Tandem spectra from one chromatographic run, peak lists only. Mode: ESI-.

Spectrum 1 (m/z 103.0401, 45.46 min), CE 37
    56.9163 710
    59.3207 806
    75.7271 740
    103.0402 999

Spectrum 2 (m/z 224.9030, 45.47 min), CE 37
    126.9051 999
    224.9034 31

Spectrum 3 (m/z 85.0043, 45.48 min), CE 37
    53.4113 55
    55.1553 53
    72.5941 59
    82.5958 66
    85.0044 999

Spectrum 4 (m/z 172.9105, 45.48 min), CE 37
    75.0088 999
    111.0811 22
    154.9476 357

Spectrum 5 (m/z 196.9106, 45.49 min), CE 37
    91.9087 33
    107.0434 33
    126.9051 999
    196.9110 185

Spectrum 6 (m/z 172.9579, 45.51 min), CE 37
    75.0088 999
    110.0974 23
    154.9476 323
    172.9575 75

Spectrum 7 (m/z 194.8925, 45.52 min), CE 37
    126.9052 999
    194.8927 34

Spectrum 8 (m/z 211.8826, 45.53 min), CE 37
    54.7157 63
    57.2032 70
    72.8053 101
    96.4150 66
    103.2828 71
    107.8810 72
    114.6311 70
    116.6827 66
    126.9050 999
    148.4659 80
    173.6860 71
    180.5919 65
    201.7466 71
    211.8813 74

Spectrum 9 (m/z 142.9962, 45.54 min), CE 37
    70.9784 358
    75.0088 999
    78.1436 46
    102.3369 57
    114.2217 48
    122.2186 51
    124.7508 50

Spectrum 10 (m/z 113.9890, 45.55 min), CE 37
    59.6430 999

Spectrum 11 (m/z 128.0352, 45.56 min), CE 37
    56.5995 66
    64.3959 74
    72.3083 137
    102.5284 84
    128.0355 999

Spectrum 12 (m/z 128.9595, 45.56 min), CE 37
    58.8489 999
    82.0199 840
    118.8881 817

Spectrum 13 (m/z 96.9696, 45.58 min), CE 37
    53.3386 98
    57.2298 109
    58.3429 111
    64.7004 88
    78.9590 999
    85.8294 94
    93.8528 107

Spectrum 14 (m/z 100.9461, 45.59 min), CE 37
    58.6109 77
    61.2444 77
    62.5871 84
    72.9409 98
    76.6390 89
    100.9463 999

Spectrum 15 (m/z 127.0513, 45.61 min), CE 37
    126.9051 999

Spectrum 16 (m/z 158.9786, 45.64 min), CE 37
    89.0800 182
    95.0024 177
    102.9888 341
    130.9836 999

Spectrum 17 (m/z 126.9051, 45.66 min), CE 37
    126.9052 999

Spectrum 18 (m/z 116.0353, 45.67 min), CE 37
    56.6979 577
    61.7382 612
    72.0635 999
    79.1484 541

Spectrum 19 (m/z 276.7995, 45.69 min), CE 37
    126.9050 999
    276.7992 676

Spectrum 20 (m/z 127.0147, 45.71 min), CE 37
    126.9051 999

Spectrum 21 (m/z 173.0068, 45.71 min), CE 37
    72.2883 35
    75.0088 999
    146.5822 23
    154.9475 303

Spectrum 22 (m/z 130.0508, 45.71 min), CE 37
    79.7205 938
    86.5987 976
    87.2571 999
    88.0403 977

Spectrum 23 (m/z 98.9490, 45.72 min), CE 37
    51.0399 24
    52.6179 27
    69.1241 26
    72.3602 41
    75.2379 29
    98.9490 999

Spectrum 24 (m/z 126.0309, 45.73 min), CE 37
    50.5001 773
    66.0058 669
    106.2286 691
    122.7922 750
    126.0303 999

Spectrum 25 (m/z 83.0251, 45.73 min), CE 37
    51.7595 97
    52.1012 121
    70.1866 98
    83.0254 999

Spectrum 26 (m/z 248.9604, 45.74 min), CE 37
    50.5462 88
    52.8164 101
    53.9309 93
    60.3403 87
    60.8611 94
    93.7310 92
    112.9859 999
    151.8988 102
    179.5152 108
    188.4752 101

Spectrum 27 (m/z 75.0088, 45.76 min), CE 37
    72.9932 79
    75.0088 999

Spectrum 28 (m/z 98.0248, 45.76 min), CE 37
    55.7037 941
    66.7444 999
    82.8168 913
    85.5723 905

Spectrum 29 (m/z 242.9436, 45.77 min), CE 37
    73.9335 78
    118.9663 146
    146.9608 440
    151.1296 60
    174.9562 999

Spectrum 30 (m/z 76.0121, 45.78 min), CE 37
    55.9268 145
    57.8076 154
    60.0777 151
    61.9382 210
    64.6993 209
    71.2456 473
    71.2495 316
    76.0122 999

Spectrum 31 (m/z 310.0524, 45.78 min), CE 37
    63.9206 594
    67.0059 709
    102.0562 999
    295.8093 741

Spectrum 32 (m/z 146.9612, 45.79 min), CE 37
    67.3885 999
    120.0347 904

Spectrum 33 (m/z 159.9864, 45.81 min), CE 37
    57.8220 86
    60.6873 83
    61.9882 999
    66.3862 76
    99.7819 75
    104.5349 84
    123.3085 81
    146.5287 84

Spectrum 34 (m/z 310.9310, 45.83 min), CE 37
    56.1672 90
    95.4245 104
    117.8548 100
    146.9606 108
    174.9559 999
    206.3811 95

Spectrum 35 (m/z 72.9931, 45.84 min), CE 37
    57.6811 691
    72.9932 999

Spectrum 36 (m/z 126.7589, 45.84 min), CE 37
    126.9050 999
    127.0515 7

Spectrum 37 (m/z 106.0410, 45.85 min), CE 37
    50.0372 210
    71.6556 197
    72.7044 193
    78.0732 248
    106.0412 999

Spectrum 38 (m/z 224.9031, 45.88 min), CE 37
    126.9052 999
    224.9033 31

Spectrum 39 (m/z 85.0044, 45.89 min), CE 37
    51.0319 53
    51.6562 53
    71.2114 375
    85.0046 999

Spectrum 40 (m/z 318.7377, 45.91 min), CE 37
    94.9025 56
    126.9050 220
    162.0886 60
    191.1542 57
    305.1777 50
    318.7383 999

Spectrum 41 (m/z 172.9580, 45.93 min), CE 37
    72.4876 27
    75.0088 999
    154.9477 306
    167.5133 20

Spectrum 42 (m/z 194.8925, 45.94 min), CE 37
    126.9052 999
    194.8927 46

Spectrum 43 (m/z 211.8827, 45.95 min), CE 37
    50.3851 55
    57.3715 48
    108.6772 62
    124.4291 62
    126.9047 999
    129.3568 52
    166.6270 51

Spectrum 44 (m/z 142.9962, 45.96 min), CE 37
    54.3910 46
    72.0775 88
    75.0088 999
    84.6491 48
    96.5973 47

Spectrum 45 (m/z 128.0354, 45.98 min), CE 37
    52.3288 94
    54.1015 80
    59.4621 90
    72.5411 149
    76.8675 73
    128.0354 999

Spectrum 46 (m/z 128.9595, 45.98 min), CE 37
    53.5098 999
    58.8705 800
    62.3631 874
    67.6922 871
    69.3562 934
    83.4129 945
    85.0295 989
    94.1026 963
    95.1285 985

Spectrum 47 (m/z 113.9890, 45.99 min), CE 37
    72.9418 999
    82.4237 792

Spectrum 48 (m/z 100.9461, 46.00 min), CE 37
    50.9356 83
    52.8433 94
    55.6847 68
    75.3695 85
    76.2550 75
    95.9979 91
    100.9462 999

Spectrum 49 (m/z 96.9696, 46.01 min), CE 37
    51.6467 69
    72.4892 79
    78.9589 999
    94.4363 79
    96.9694 91

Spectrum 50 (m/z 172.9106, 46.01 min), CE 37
    75.0087 999
    118.9704 20
    154.9476 345

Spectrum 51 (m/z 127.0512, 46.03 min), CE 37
    126.9051 999

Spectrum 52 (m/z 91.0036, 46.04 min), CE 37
    55.0278 989
    70.2894 999
    80.2056 937

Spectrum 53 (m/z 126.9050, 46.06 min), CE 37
    126.9051 999

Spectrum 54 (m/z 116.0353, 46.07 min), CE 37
    83.0468 699
    89.0148 999

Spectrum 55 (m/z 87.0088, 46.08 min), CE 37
    53.6507 958
    55.5564 930
    57.3287 999
    58.3453 929
    69.4698 956
    78.5276 985

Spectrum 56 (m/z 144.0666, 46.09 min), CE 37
    58.0296 999
    68.6137 657
    69.0601 699

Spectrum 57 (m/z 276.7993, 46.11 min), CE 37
    95.9332 21
    126.9051 999
    276.7996 792

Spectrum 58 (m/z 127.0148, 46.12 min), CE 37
    126.9050 999

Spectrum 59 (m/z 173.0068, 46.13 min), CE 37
    75.0087 999
    154.9474 304

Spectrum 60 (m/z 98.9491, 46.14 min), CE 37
    59.1802 21
    65.8664 20
    66.6743 21
    72.3604 42
    76.8509 19
    82.9540 42
    83.1868 19
    87.7280 23
    98.9491 999

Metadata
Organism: Mus musculus
Acquired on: Thermo Q Exactive Plus Orbitrap
Preparation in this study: Hepatocytes extracted on dry ice with 80:20 methanol:water, dried, reconstituted in acetonitrile:methanol:water; mixed mode HILICpak VT50 2D column, Q Exactive Plus, negative ESI, full MS 65-975 m/z.
Sample: time: 60 min after glutamine; treatment: 5 mM glutamine resupply after glutamine-free medium; material: primary hepatocytes; genotype: GLS2 knockout; chromatography: Other; HILICpak VT50 2D column (150 mm x 2.0 mm, 5 µm particle size, Shodex, Japan)
Project: GLS2KO vs WT mouse hepatocytes
